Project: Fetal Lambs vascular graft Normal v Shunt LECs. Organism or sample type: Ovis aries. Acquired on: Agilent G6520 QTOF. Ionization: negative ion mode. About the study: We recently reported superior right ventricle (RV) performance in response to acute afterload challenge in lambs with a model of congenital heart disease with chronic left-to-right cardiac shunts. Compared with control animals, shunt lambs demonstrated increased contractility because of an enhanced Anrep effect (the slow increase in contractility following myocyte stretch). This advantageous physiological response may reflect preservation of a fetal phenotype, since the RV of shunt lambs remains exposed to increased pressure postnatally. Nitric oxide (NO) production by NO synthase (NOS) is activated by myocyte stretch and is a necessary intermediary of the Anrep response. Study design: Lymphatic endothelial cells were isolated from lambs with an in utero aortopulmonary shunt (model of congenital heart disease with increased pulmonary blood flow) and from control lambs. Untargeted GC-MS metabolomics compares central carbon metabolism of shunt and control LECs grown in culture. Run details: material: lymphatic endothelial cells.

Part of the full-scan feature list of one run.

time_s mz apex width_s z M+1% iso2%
166 482.940 1.0e3 12 - - -
166 189.007 9.1e2 11 - - -
166 424.835 8.3e2 8 - - -
166 484.933 8.0e2 13 - - -
167 694.956 1.3e3 8 - - -
167 445.184 1.2e3 14 - - -
167 172.830 8.8e2 16 - - -
167 196.982 8.5e2 13 - - -
168 706.994 1.4e3 76 - - -
168 644.959 1.2e3 7 - - -
168 256.902 1.1e3 16 - - -
168 594.964 9.2e2 9 - - -
168 414.827 8.5e2 9 - - -
168 396.841 8.3e2 15 - - -
169 222.024 8.2e2 15 - - -
169 394.973 7.7e2 28 - - -
171 330.980 1.0e3 8 - - -
171 396.213 9.3e2 7 - - -
172 807.981 8.3e2 4 - - -
173 412.839 1.4e3 11 - - -
174 269.246 8.6e2 7 - - -
174 286.974 8.3e2 23 - - -
175 420.869 9.6e2 11 - - -
175 365.021 9.0e2 15 - - -
175 303.988 8.9e2 27 - - -
176 192.885 1.6e3 9 - - -
176 436.860 1.2e3 11 - - -
176 223.025 1.1e3 13 - - -
176 430.964 9.9e2 16 - - -
176 470.885 9.5e2 7 - - -
176 174.959 9.4e2 10 - - -
176 402.972 9.0e2 16 - - -
176 253.028 8.7e2 29 - - -
176 299.016 8.5e2 10 - - -
177 208.070 1.3e3 33 - - -
177 277.206 1.2e3 19 - - -
177 1176.234 9.0e2 33 - - -
177 323.011 8.7e2 6 - - -
177 176.927 8.6e2 12 - - -
178 189.003 1.1e3 17 - - -
